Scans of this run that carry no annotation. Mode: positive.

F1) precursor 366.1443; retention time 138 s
267.0420 (100)
364.1865 (88)
244.1035 (73)
254.1589 (61)
250.9548 (46)
252.1322 (43)
204.8617 (37)
291.9960 (36)
341.2389 (30)
345.2323 (30)

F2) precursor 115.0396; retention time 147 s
88.6183 (100)
92.3038 (9)

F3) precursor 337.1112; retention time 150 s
311.0540 (100)
215.0325 (93)
325.2141 (93)
257.2491 (85)
277.2266 (85)
155.9768 (80)
199.1758 (80)
183.1014 (76)
258.8865 (76)
319.3401 (69)
333.0022 (69)
275.1989 (67)
284.8002 (67)
248.9788 (59)
181.0522 (57)
238.8397 (57)
290.0472 (54)
237.1142 (52)
327.0328 (52)
215.0675 (44)
275.2518 (37)
307.9308 (24)

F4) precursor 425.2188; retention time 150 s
425.2178 (100)
216.9631 (36)
291.0760 (35)
184.9860 (30)
255.0864 (30)
313.1981 (28)
334.0454 (28)
373.3561 (28)
226.1135 (24)
295.1984 (24)
183.9858 (23)
227.0482 (23)
407.0538 (20)
265.0651 (19)
251.8196 (17)
283.9913 (17)
342.9583 (9)

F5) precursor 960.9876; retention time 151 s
289.0650 (100)
832.0513 (96)
764.9525 (90)
448.9503 (82)
961.0010 (80)
371.0215 (78)
702.0764 (76)
578.5474 (69)
745.6658 (69)
233.0798 (65)
845.0305 (65)
685.9742 (61)
834.4872 (53)
867.9800 (47)
831.0756 (43)
921.9792 (43)
742.8586 (41)
708.5144 (39)
620.1533 (27)
326.7054 (20)
635.0416 (16)
273.2181 (10)

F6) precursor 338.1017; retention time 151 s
330.1173 (100)
220.1142 (96)
336.1950 (87)
114.0935 (79)
136.0693 (71)
205.0270 (69)
270.9855 (67)
299.2817 (60)
277.1834 (58)
223.1423 (52)
323.2285 (52)
323.9911 (50)
223.1929 (46)
279.2350 (40)
279.8007 (38)
280.3070 (27)
281.1474 (27)

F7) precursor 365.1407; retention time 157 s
164.9206 (100)
189.0440 (98)
358.9790 (92)
229.0919 (73)
205.0838 (69)
285.1426 (69)
171.1016 (56)
363.2946 (19)

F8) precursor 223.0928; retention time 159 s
223.0911 (100)
198.1349 (16)
207.1108 (15)
221.0740 (14)
201.9917 (12)
207.9814 (12)
186.0649 (11)
160.0774 (11)
134.8554 (10)
169.1107 (9)
87.8629 (9)
220.9594 (8)
201.0198 (8)
156.0065 (7)
179.1184 (7)
143.0358 (7)
167.0670 (6)
221.1133 (6)
151.1599 (6)
120.0431 (3)
141.9567 (2)
150.0802 (2)

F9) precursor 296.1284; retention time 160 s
257.2454 (100)
272.1071 (52)
120.0826 (49)
122.0753 (49)
258.2462 (43)
278.1086 (42)
233.0645 (39)
275.2582 (39)
137.0787 (38)
254.9083 (33)
279.1186 (29)
104.0603 (15)

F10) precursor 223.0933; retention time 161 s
223.0901 (100)
207.1414 (61)
200.1264 (56)
151.0230 (52)
193.0884 (50)
221.0721 (50)
160.8036 (49)
141.9592 (44)
161.0939 (43)
198.9540 (39)
206.0943 (36)
167.1031 (33)
203.0512 (32)
76.0975 (24)
119.0878 (18)
105.0678 (13)

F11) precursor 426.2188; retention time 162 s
291.0806 (100)
139.0381 (80)
223.0937 (71)
225.1109 (53)
282.0526 (49)
211.1249 (46)
317.0679 (43)
263.0599 (42)
179.0706 (42)
170.1788 (41)
391.7091 (41)
109.0671 (39)
243.0569 (39)
138.0406 (38)
419.2264 (36)
211.0526 (35)
391.3586 (35)
146.9900 (34)
148.0609 (34)
136.0485 (33)
267.1203 (33)
355.0345 (31)

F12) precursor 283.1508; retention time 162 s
283.1491 (100)
137.0205 (42)
281.1328 (41)
103.0456 (39)
197.0831 (39)
263.1198 (36)
199.0382 (36)
247.2325 (34)
245.0685 (33)
281.3344 (33)
224.1127 (30)
247.1293 (30)
263.0986 (30)
151.1452 (27)
107.0848 (26)
237.2674 (24)
247.1637 (23)
270.8545 (21)
175.0714 (20)
174.9581 (16)

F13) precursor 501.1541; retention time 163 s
501.1568 (100)
446.1459 (63)
271.0806 (56)
243.0568 (53)
281.1241 (52)
469.1491 (48)
317.0713 (47)
209.0766 (44)
394.6848 (42)
283.1534 (41)
389.9659 (41)
499.1620 (41)
357.6870 (38)
223.0919 (36)
373.1214 (32)
475.1562 (31)
207.0640 (27)
397.2938 (22)
474.0505 (13)
181.0763 (12)
367.2167 (12)
399.2331 (12)

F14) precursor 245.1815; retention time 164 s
206.1371 (100)
95.0895 (73)
174.1823 (73)
225.1179 (69)
243.0816 (66)
211.0583 (62)
243.1871 (59)
209.1513 (48)
183.0959 (47)
199.1786 (9)
237.1447 (9)

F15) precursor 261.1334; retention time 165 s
128.0714 (100)
209.1570 (98)
196.0978 (90)
209.1225 (78)
138.9868 (76)
189.1043 (73)
207.1068 (73)
258.0927 (73)
237.1263 (65)
225.1477 (35)
92.0142 (10)

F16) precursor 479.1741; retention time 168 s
209.0815 (100)
267.1579 (66)
166.1831 (60)
211.0754 (54)
194.0601 (53)
239.1255 (52)
170.0644 (51)
261.1184 (51)
440.2667 (51)
149.0578 (49)
388.0772 (49)
329.1738 (44)
418.4844 (44)
183.0646 (43)
163.0447 (42)
281.1082 (40)
332.9872 (40)
182.0550 (39)
409.2003 (39)
229.7339 (38)
239.0886 (38)
280.1735 (38)

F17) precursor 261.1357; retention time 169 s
159.0414 (100)
181.0788 (98)
204.1243 (91)
197.1163 (84)
227.1259 (82)
177.0836 (79)
227.1049 (79)
241.1179 (66)
123.0403 (64)
225.1445 (62)
205.1208 (59)
193.9686 (55)
219.9486 (52)

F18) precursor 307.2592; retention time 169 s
305.1590 (100)
299.1230 (47)
165.1277 (45)
245.0433 (44)
275.0665 (40)
283.0269 (40)
287.1255 (40)
244.0473 (36)
105.0738 (35)
190.0057 (35)
265.0161 (33)
253.1380 (32)
305.2537 (32)
223.0975 (29)
131.0299 (28)
269.1470 (27)
227.0029 (26)
105.0248 (19)
271.0934 (16)
288.1821 (10)
268.0217 (5)
212.8183 (4)

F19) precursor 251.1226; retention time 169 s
251.1229 (100)
147.1370 (37)
249.1418 (34)
96.9774 (32)
230.9059 (32)
122.0400 (29)
249.1030 (29)
198.0480 (28)
229.0888 (27)
229.0617 (26)
123.0800 (24)
191.9834 (24)
235.0924 (24)
174.0167 (22)
203.0565 (22)
136.0459 (21)
159.1150 (21)
249.0664 (21)
248.9502 (20)
99.9854 (17)
223.8711 (15)
248.2071 (12)

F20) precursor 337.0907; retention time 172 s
133.0885 (100)
121.9544 (94)
255.0576 (89)
320.1691 (78)
257.1599 (70)
216.1955 (68)
149.9948 (63)
218.1548 (63)
276.1207 (62)
335.2122 (62)
190.0333 (59)
321.3062 (59)
335.3633 (59)
321.1242 (56)
278.0157 (51)
315.1214 (51)
249.0571 (38)
223.0858 (22)
107.8709 (16)

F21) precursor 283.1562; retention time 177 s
281.1367 (100)
265.1391 (58)
262.1180 (42)
165.0971 (37)
241.0748 (36)
270.0492 (34)
156.9277 (34)
132.0412 (29)
174.1981 (27)
234.9827 (27)
207.0582 (27)
251.0872 (26)
267.1169 (26)
167.1030 (25)
265.1784 (25)
281.0605 (25)
162.1692 (25)
137.0601 (24)
151.0669 (23)
119.0226 (22)
215.1871 (22)
131.0482 (21)

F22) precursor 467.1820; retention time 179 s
251.1227 (100)
374.1139 (90)
241.1391 (81)
329.1200 (75)
465.2189 (70)
380.2172 (65)
333.7143 (64)
225.0791 (58)
397.0884 (57)
281.1407 (54)
166.0216 (52)
232.0750 (52)
294.1392 (49)
330.9490 (45)
409.1605 (43)
449.3929 (41)
234.2450 (28)
268.0708 (26)
429.0347 (23)
154.1131 (9)
211.7962 (9)
76.0341 (7)

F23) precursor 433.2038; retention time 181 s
433.2038 (100)
229.8007 (27)
297.0445 (24)
114.1000 (21)
413.1157 (21)
195.1043 (20)
213.1803 (20)
379.2517 (19)
319.1872 (18)
302.1119 (17)
357.3484 (17)
365.9897 (17)
265.1040 (16)
140.0896 (16)
218.1285 (16)
261.1234 (16)
309.7812 (16)
391.2090 (16)
416.2202 (16)
273.0307 (16)
299.1476 (16)
243.1313 (15)

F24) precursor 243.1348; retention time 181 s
241.1378 (100)
207.1370 (40)
194.0659 (25)
197.1295 (21)
86.9679 (20)
186.9375 (20)
208.1453 (20)
141.0973 (19)
209.1171 (19)
183.1445 (17)
225.1464 (16)
167.1057 (15)
200.8112 (15)
241.0997 (13)
223.1758 (11)
223.0949 (11)
129.8299 (10)
124.0825 (9)
207.1099 (9)

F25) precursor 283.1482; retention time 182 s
283.1513 (100)
281.1382 (45)
265.1423 (22)
166.0859 (17)
149.1285 (16)
203.9826 (16)
253.0910 (15)
281.0942 (15)
109.0609 (15)
208.1453 (15)
117.0915 (14)
243.1469 (14)
187.1036 (14)
263.1278 (13)
266.1389 (12)
163.1467 (12)
201.0172 (11)
247.1670 (11)
207.1386 (10)
230.1147 (10)
206.1287 (10)
223.2080 (10)

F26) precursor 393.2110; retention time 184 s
209.0827 (100)
250.0825 (71)
391.2131 (64)
222.0676 (59)
128.1482 (53)
206.1144 (51)
335.0905 (51)
223.1158 (47)
271.0874 (46)
316.8023 (46)
347.2029 (44)
211.1395 (43)
278.1687 (37)
323.1895 (37)
218.7523 (36)
268.9811 (36)
373.2332 (34)
281.1777 (27)
351.2198 (27)
369.0614 (27)
355.1997 (26)
253.7944 (23)

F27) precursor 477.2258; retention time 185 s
477.2272 (100)
181.0575 (22)
211.1335 (20)
368.1249 (19)
231.0363 (17)
283.1466 (17)
397.0370 (17)
443.3253 (17)
149.1041 (16)
221.0749 (16)
261.1490 (16)
475.1172 (15)
211.0699 (15)
267.1267 (14)
315.1392 (14)
297.1473 (13)
367.3502 (13)
241.0595 (13)
377.2194 (13)
325.0346 (12)
389.1174 (12)
192.0360 (11)

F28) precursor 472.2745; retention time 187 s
455.2487 (100)
465.5479 (57)
171.0211 (46)
182.0713 (41)
389.1214 (39)
171.0706 (38)
401.1125 (38)
456.2629 (38)
158.9739 (36)
470.2325 (36)
425.1603 (35)
336.7537 (33)
213.1163 (31)
349.2008 (30)
264.0228 (29)
151.0914 (27)
472.2799 (24)
307.1454 (22)
283.1501 (21)
440.1671 (20)
193.1990 (19)
367.1939 (9)

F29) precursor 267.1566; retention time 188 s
267.1546 (100)
249.1120 (46)
265.1065 (37)
265.1385 (36)
123.1354 (25)
157.0001 (25)
209.0932 (23)
229.0169 (23)
147.0431 (22)
207.0980 (22)
230.7584 (22)
235.8196 (22)
247.1731 (21)
251.0275 (21)
75.0352 (20)
141.0689 (20)
232.0888 (20)
159.0400 (19)
223.2019 (19)
135.0587 (19)
88.9934 (18)
175.1162 (18)

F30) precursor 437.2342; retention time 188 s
437.2367 (100)
365.0802 (14)
387.1412 (14)
141.0949 (13)
188.0959 (12)
265.1364 (12)
435.1778 (12)
409.0238 (11)
435.2154 (11)
179.0359 (10)
281.1342 (10)
353.0161 (10)
197.1138 (9)
417.1587 (9)
251.1189 (9)
400.1245 (8)
232.0721 (8)
357.2732 (8)
420.1315 (8)
321.2993 (8)
307.0757 (7)
295.1540 (7)

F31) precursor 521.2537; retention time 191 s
521.2579 (100)
498.5040 (22)
267.1625 (19)
177.0520 (18)
227.0272 (18)
480.4665 (17)
321.1244 (16)
219.0996 (15)
132.0779 (15)
434.1040 (15)
334.9772 (14)
239.0920 (13)
280.1271 (12)
307.1454 (12)
519.1346 (12)
518.3029 (12)
519.1813 (12)
265.1623 (11)
445.0577 (11)
457.1815 (11)
227.1382 (11)
243.1561 (11)

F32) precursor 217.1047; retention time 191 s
217.1051 (100)
195.0542 (40)
215.0937 (39)
115.0565 (38)
153.0884 (38)
189.1318 (38)
176.0444 (37)
210.0215 (36)
113.0034 (35)
117.0872 (35)
155.0732 (35)
173.0861 (35)
107.0828 (35)
215.1200 (35)
129.0690 (32)
101.9414 (31)
198.1098 (28)
199.0887 (27)
145.0587 (27)
163.1161 (26)
208.0647 (26)
199.0652 (24)

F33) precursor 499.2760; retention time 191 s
283.1493 (100)
391.1301 (94)
248.9316 (88)
295.1539 (83)
266.0868 (82)
313.1073 (82)
495.8989 (80)
99.0464 (79)
137.0555 (79)
496.2744 (77)
80.0096 (74)
334.1763 (74)
331.1778 (71)
474.9089 (71)
151.0009 (70)
182.0525 (70)
192.9639 (70)
94.0424 (62)
411.2345 (62)
441.9937 (62)
343.0978 (61)
138.0639 (59)

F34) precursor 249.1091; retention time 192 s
161.0616 (100)
198.0538 (100)
129.0742 (96)
175.1030 (93)
247.1324 (91)
192.0857 (87)
136.0693 (85)
191.9423 (85)
213.1097 (82)
230.0934 (82)
247.0987 (80)
182.9586 (78)
233.1102 (78)
201.0001 (76)
105.0698 (74)
209.1226 (74)
219.0701 (70)
130.8892 (65)
233.0768 (65)
131.0847 (61)
233.1467 (61)
186.0704 (59)

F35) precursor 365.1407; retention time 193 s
365.1368 (100)
343.1462 (24)
255.1627 (21)
119.0574 (19)
363.1763 (19)
183.0340 (19)
260.2075 (19)
363.1386 (19)
243.1561 (18)
330.1391 (18)
363.3746 (18)
311.2190 (17)
135.0844 (17)
194.1213 (17)
197.1501 (17)
359.8963 (17)
345.2399 (16)
171.0784 (16)
234.1360 (15)
309.1613 (15)
149.0677 (15)
282.1161 (14)

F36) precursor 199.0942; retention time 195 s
199.0903 (100)
182.1222 (51)
197.0857 (44)
171.0990 (37)
155.0211 (29)
100.9510 (26)
149.0068 (25)
183.1389 (25)
181.0895 (22)
128.9513 (18)

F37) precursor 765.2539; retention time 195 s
765.2646 (100)
602.2117 (67)
470.2530 (51)
581.1779 (48)
569.1874 (46)
505.9569 (44)
110.0356 (42)
199.0689 (42)
351.0663 (42)
394.1508 (42)
634.6648 (42)
267.1135 (41)
341.0880 (40)
623.1797 (40)
690.8457 (40)
219.1053 (39)
243.0628 (39)
296.1255 (39)
304.1110 (39)
514.1422 (39)
209.0390 (38)
762.8998 (37)

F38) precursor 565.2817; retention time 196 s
565.2831 (100)
563.1320 (13)
325.2029 (12)
513.9120 (11)
212.0830 (10)
443.1363 (10)
195.0290 (10)
320.0479 (10)
480.2323 (10)
323.1453 (10)
358.1197 (10)
225.1058 (9)
366.0844 (9)
155.0682 (9)
252.0404 (9)
563.2147 (8)
250.1135 (8)
181.0493 (8)
265.1490 (8)
267.1553 (8)
114.9668 (8)
204.0277 (7)

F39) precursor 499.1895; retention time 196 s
499.1924 (100)
181.0507 (26)
119.0486 (23)
271.0934 (23)
398.1399 (23)
315.0789 (22)
256.1075 (21)
169.0485 (20)
181.0842 (20)
325.0845 (19)
153.0499 (19)
185.0833 (19)
238.0005 (19)
411.1191 (19)
497.1269 (19)
291.1088 (18)
319.0908 (18)
397.0762 (18)
272.1070 (18)
103.0233 (17)
277.0971 (17)
303.1122 (17)

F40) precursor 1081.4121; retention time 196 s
605.2317 (100)
1011.3037 (42)
967.9722 (33)
606.2302 (28)
351.1334 (28)
848.3248 (27)
397.1357 (26)
558.2713 (25)
864.9852 (25)
221.0599 (24)
469.7438 (24)
347.1170 (23)
606.2088 (23)
603.2101 (22)
239.1164 (22)
340.7021 (21)
800.2105 (21)
287.0615 (21)
944.0034 (20)
373.0519 (19)
461.1688 (19)
527.2765 (19)

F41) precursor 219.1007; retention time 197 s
219.1026 (100)
189.0871 (68)
217.1050 (60)
147.9832 (50)
131.0936 (48)
201.0957 (47)
111.0421 (43)
133.1090 (41)
128.0589 (38)
129.0669 (37)
173.0780 (37)
130.8408 (34)
158.0765 (34)
194.9399 (30)
131.1392 (28)
141.0656 (26)
183.1333 (24)
194.1071 (24)
160.0520 (21)

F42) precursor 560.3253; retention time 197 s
543.2991 (100)
284.0210 (31)
313.1597 (29)
189.0877 (28)
151.0422 (27)
163.8716 (27)
268.1617 (27)
544.2986 (27)
346.1607 (25)
323.1887 (25)
557.6974 (25)
331.1519 (24)
199.0603 (24)
270.0914 (23)
432.1772 (23)
367.1207 (21)
160.9749 (21)
181.0439 (21)
235.9628 (21)
265.1392 (20)
321.1196 (20)
510.1466 (20)

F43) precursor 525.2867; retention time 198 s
525.2881 (100)
267.1594 (20)
219.1026 (18)
137.0600 (17)
181.0484 (17)
163.0769 (15)
523.2559 (15)
220.1082 (13)
283.1459 (13)
327.1574 (11)
345.1677 (11)
258.1088 (10)
115.0857 (10)
279.1053 (9)
353.2216 (8)
224.0114 (8)
337.1079 (8)
523.7773 (8)
269.1655 (8)
296.1189 (8)
420.9395 (8)
253.1446 (8)

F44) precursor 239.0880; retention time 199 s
239.0895 (100)
145.1905 (81)
237.0818 (67)
126.0434 (59)
129.0735 (58)
159.0416 (57)
201.0086 (55)
220.0994 (54)
222.1237 (54)
201.0863 (51)
99.0801 (48)
120.0802 (48)
149.0506 (48)
203.1163 (47)
205.0840 (47)
203.0397 (46)
187.0790 (45)
219.1054 (45)
129.0509 (43)
158.9814 (43)
183.0878 (43)
205.1140 (43)

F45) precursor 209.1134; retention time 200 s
123.0892 (100)
131.0506 (100)
109.0650 (91)
193.1184 (78)
165.0409 (76)
195.1209 (76)
149.0968 (69)
170.0646 (69)
127.0869 (67)
175.1056 (63)
207.0869 (61)
75.0938 (56)
165.1253 (56)

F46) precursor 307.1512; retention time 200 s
307.1519 (100)
233.1224 (43)
115.0501 (40)
167.0388 (37)
289.1327 (36)
265.0750 (35)
105.0739 (34)
228.9807 (34)
259.0434 (34)
147.1179 (33)
234.0654 (33)
107.9103 (32)
249.1232 (28)
232.0569 (27)
121.1010 (25)
261.1587 (25)
305.1604 (25)
305.1198 (24)
139.0737 (23)
291.1634 (23)
181.0790 (22)
248.9630 (19)

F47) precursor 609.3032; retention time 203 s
609.3055 (100)
151.0327 (27)
513.2676 (25)
351.1740 (25)
475.1866 (23)
510.2823 (23)
373.1830 (22)
601.5837 (21)
440.9859 (21)
445.6711 (21)
592.2280 (21)
606.6224 (20)
175.0951 (19)
265.1785 (19)
352.1561 (19)
353.1899 (19)
519.6633 (19)
181.0469 (19)
315.0509 (19)
343.0946 (18)
352.0481 (18)
281.1404 (18)

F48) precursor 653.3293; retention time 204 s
653.3354 (100)
367.1940 (10)
605.0109 (8)
509.2041 (7)
98.9851 (7)
366.1840 (7)
105.0699 (6)
341.2098 (6)
329.8211 (6)
213.1193 (6)
324.0452 (6)
369.2241 (6)
487.1755 (6)
511.1507 (6)
457.6547 (6)
263.8806 (6)
273.0275 (6)
335.1796 (6)
351.1802 (6)
375.0888 (6)
522.6988 (6)
284.0820 (6)

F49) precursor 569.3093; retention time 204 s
569.3147 (100)
450.1658 (50)
307.1499 (49)
321.1425 (45)
538.9867 (45)
267.1204 (34)
556.6932 (34)
228.1263 (32)
419.2306 (32)
354.4311 (31)
426.1007 (31)
567.3285 (31)
133.0863 (31)
376.1844 (31)
215.0939 (30)
308.1548 (30)
313.1780 (30)
325.0850 (30)
375.2045 (30)
281.1209 (29)
305.1223 (29)
477.1891 (28)

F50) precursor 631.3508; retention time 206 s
631.3521 (100)
305.1537 (45)
252.0915 (41)
321.1248 (41)
307.0934 (40)
145.0732 (38)
303.1682 (38)
622.3564 (36)
239.1599 (35)
296.1775 (35)
143.1189 (33)
485.3236 (33)
565.0459 (33)
182.9965 (32)
197.1587 (32)
625.7921 (32)
173.0680 (31)
327.2023 (31)
328.2039 (30)
425.2016 (30)
503.1770 (30)
151.0426 (30)

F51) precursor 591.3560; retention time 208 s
589.8226 (100)
447.6688 (73)
211.1074 (51)
267.1613 (50)
340.9521 (49)
251.1124 (47)
570.2184 (47)
373.1058 (46)
155.0632 (45)
322.0951 (45)
535.3464 (45)
250.1828 (44)
327.1441 (44)
182.0954 (43)
182.9962 (42)
589.3254 (40)
177.1101 (39)
305.1324 (39)
555.5192 (39)
197.0773 (38)
268.1653 (38)
351.1410 (38)

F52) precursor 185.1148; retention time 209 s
185.1149 (100)
183.0982 (17)
149.0940 (11)
169.0897 (11)
143.9577 (10)
156.1455 (10)
183.1521 (10)
145.9563 (10)
183.0740 (10)
141.9505 (9)
142.9922 (9)
151.0539 (6)
112.9482 (5)
148.0533 (5)
125.9850 (4)

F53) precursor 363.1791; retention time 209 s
137.0571 (100)
163.0743 (86)
327.1579 (79)
247.0880 (57)
122.0355 (48)
120.0863 (47)
249.0975 (43)
300.0908 (43)
333.1285 (42)
361.2220 (42)
328.1601 (41)
179.1420 (39)
203.1063 (38)
360.7124 (38)
267.0838 (37)
282.0853 (37)
305.1353 (37)
313.1278 (37)
177.0914 (36)
188.0872 (36)
263.1077 (36)
183.1009 (35)

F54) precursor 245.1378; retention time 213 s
245.1366 (100)
174.0719 (36)
218.0607 (31)
125.0932 (29)
199.1812 (29)
173.0571 (28)
108.0881 (27)
210.8731 (27)
133.0976 (26)
227.1380 (26)
229.1394 (26)
243.0969 (25)
205.0774 (25)
194.9400 (24)
229.1100 (24)
211.1246 (23)
227.1680 (23)
135.0542 (20)
162.8872 (20)
205.1323 (19)
147.1201 (18)
171.1016 (18)

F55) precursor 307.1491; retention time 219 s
307.1510 (100)
305.1340 (12)
195.1012 (10)
203.2523 (10)
122.9940 (9)
212.0916 (9)
223.0619 (9)
299.7085 (9)
200.0051 (7)
185.0995 (7)
170.9740 (7)
263.1015 (7)
281.8618 (7)
161.0861 (7)
201.0930 (6)
291.1020 (6)
185.0616 (6)
289.1289 (6)
97.0656 (6)
133.0379 (6)
292.1148 (6)
176.1077 (5)

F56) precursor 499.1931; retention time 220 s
499.2006 (100)
161.0685 (32)
190.0936 (28)
377.0645 (28)
381.1102 (27)
497.2100 (27)
169.0485 (26)
163.0728 (26)
196.0811 (25)
287.0886 (25)
205.0554 (24)
195.1235 (23)
497.2465 (21)
348.6503 (20)
339.1976 (20)
291.1191 (19)
462.1910 (19)
497.1656 (19)
341.1469 (19)
483.1679 (18)
183.0985 (18)
293.1227 (18)

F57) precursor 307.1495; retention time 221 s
307.1498 (100)
305.1515 (16)
289.1285 (12)
259.0689 (12)
201.0198 (11)
188.0657 (11)
149.1040 (10)
173.1384 (10)
289.1901 (10)
213.0436 (10)
243.0908 (10)
223.1542 (10)
269.1701 (10)
151.0913 (9)
263.1114 (9)
189.1399 (9)
143.0853 (8)
183.0312 (8)
181.0709 (8)
278.0755 (8)
285.1091 (8)
243.8610 (7)

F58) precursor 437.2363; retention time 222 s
437.2352 (100)
435.2314 (40)
133.0895 (34)
435.1654 (26)
340.6839 (26)
427.7353 (26)
216.1136 (21)
149.0919 (20)
285.1562 (20)
384.1314 (19)
415.2385 (19)
325.2318 (19)
412.1895 (19)
426.2453 (19)
406.1666 (18)
165.9062 (18)
275.0807 (18)
423.2456 (18)
156.0712 (17)
188.0984 (17)
241.1305 (17)
318.1672 (17)

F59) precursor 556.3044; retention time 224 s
556.3066 (100)
554.3359 (56)
197.0887 (36)
439.1040 (36)
460.1612 (35)
534.1962 (35)
342.1552 (35)
553.7958 (35)
345.0883 (34)
76.9681 (31)
151.1012 (31)
175.0108 (30)
181.0040 (30)
267.1461 (30)
519.3140 (30)
287.1563 (30)
405.2127 (30)
545.8050 (29)
239.1320 (29)
369.0459 (29)
383.1103 (29)
550.2921 (29)

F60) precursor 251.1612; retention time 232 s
251.1625 (100)
249.1493 (48)
220.1077 (33)
217.0768 (28)
205.1319 (26)
171.0415 (26)
218.1573 (25)
209.1134 (24)
109.0647 (23)
249.1265 (22)
156.8052 (21)
142.9493 (19)
169.9967 (19)
113.0582 (18)
217.1032 (18)
233.1491 (18)

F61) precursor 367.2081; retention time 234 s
367.2108 (100)
365.1315 (35)
365.1993 (33)
251.1239 (33)
197.0973 (17)
187.0765 (16)
276.1443 (15)
184.9078 (15)
141.0407 (13)
207.0929 (13)
110.0735 (13)
250.1487 (13)
265.0589 (13)
167.0590 (13)
331.1809 (13)
349.1640 (13)
279.1623 (12)
293.1320 (11)
254.8960 (11)
267.1498 (11)
280.0876 (11)
332.1895 (11)

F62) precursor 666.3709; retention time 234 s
666.3664 (100)
351.2138 (42)
323.1428 (33)
655.7575 (33)
663.8981 (31)
427.1740 (29)
663.3510 (27)
450.5251 (26)
655.3976 (26)
525.3052 (25)
663.8635 (25)
522.1123 (24)
341.1586 (23)
133.0864 (23)
367.2104 (23)
265.1464 (22)
437.2460 (22)
508.1406 (22)
333.1261 (22)
441.9817 (22)
191.0667 (21)
349.1852 (21)

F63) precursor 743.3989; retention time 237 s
743.4024 (100)
741.4258 (23)
740.9133 (16)
740.3828 (15)
740.8685 (14)
230.2866 (11)
365.1979 (10)
181.0495 (10)
741.5190 (10)
656.7711 (9)
684.1663 (9)
704.0234 (9)
209.1600 (9)
269.0689 (9)
459.1368 (8)
371.1440 (8)
391.1818 (8)
429.1296 (8)
613.5193 (8)
546.1815 (8)
280.9839 (8)
335.1812 (8)

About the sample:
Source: Homo sapiens
MS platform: maXis
Study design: Skin swabs from many body sites of two healthy volunteers were analysed by LC-MS/MS to map the molecular composition of the skin surface in 3D. Beauty products used by the subjects and blanks are also included.
Clinical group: healthy
Material: skin swab
Extract: ethanol-water (1:1)
Method: electrospray ionization (positive), C18 reverse phase, maXis Impact
Dataset: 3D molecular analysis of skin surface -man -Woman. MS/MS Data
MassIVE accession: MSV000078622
